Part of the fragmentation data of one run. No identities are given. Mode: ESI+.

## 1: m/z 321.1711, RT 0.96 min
124.0757 39
138.0556 44
139.0053 35
151.0870 33
159.0810 40
209.7961 37
226.1065 43
277.1214 38
310.7231 32
321.1744 100

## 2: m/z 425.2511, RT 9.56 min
85.0650 5
93.0702 6
95.0858 8
99.0443 5
105.0707 4
107.0859 6
109.1015 4
123.0813 8
133.1013 5
425.2528 100

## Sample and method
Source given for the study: environmental samples
MS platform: Q Exactive
Run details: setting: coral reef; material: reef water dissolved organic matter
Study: Moorea2021 Diel PearlJam Recharge
Repository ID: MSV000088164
